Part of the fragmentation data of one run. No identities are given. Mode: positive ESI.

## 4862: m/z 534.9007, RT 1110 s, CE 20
strong (>30%): 136.939

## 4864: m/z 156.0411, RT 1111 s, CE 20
strong (>30%): 98.975

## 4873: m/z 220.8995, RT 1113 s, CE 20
strong (>30%): 136.938
medium (5-30%): 138.936

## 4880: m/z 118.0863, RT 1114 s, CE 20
strong (>30%): 118.085

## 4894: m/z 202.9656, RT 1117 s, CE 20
strong (>30%): 120.967

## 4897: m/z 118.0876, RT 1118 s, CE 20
strong (>30%): 118.084

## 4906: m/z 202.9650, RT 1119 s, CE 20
strong (>30%): 120.965

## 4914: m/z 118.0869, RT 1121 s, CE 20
strong (>30%): 118.085

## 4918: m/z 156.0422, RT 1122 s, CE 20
strong (>30%): 98.976

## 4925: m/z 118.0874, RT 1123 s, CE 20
strong (>30%): 118.086

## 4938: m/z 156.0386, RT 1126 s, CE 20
strong (>30%): 98.975

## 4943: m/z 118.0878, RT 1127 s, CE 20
strong (>30%): 118.085

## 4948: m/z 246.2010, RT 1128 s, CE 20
strong (>30%): 246.206

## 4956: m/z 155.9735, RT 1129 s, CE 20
strong (>30%): 98.975

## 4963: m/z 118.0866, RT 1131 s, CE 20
strong (>30%): 118.086

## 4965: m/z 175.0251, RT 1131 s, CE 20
strong (>30%): 118.085

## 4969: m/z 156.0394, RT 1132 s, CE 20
strong (>30%): 98.975

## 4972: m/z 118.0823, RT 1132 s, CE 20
strong (>30%): 118.086

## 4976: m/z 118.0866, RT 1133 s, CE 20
strong (>30%): 118.085

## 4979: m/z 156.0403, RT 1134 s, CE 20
strong (>30%): 98.977

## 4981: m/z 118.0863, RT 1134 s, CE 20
strong (>30%): 118.086

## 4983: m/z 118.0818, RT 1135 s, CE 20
strong (>30%): 118.085

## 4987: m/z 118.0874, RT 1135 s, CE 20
strong (>30%): 118.085

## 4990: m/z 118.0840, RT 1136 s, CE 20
strong (>30%): 118.086

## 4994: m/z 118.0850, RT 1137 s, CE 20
strong (>30%): 118.086

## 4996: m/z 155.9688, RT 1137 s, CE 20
strong (>30%): 98.975

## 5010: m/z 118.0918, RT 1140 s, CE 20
strong (>30%): 118.086

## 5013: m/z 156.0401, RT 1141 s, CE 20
strong (>30%): 98.976

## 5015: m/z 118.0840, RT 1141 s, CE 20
strong (>30%): 118.085

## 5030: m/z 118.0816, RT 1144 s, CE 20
strong (>30%): 118.086

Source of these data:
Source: Homo sapiens
Mass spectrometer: Bruker Impact II QqTOF
Material: serum
Method: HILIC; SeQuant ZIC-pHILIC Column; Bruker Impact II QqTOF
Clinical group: compensated NAFLD-related cirrhosis
This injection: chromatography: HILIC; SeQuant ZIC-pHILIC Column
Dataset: Cirrhosis-related metabolomics study
Accession: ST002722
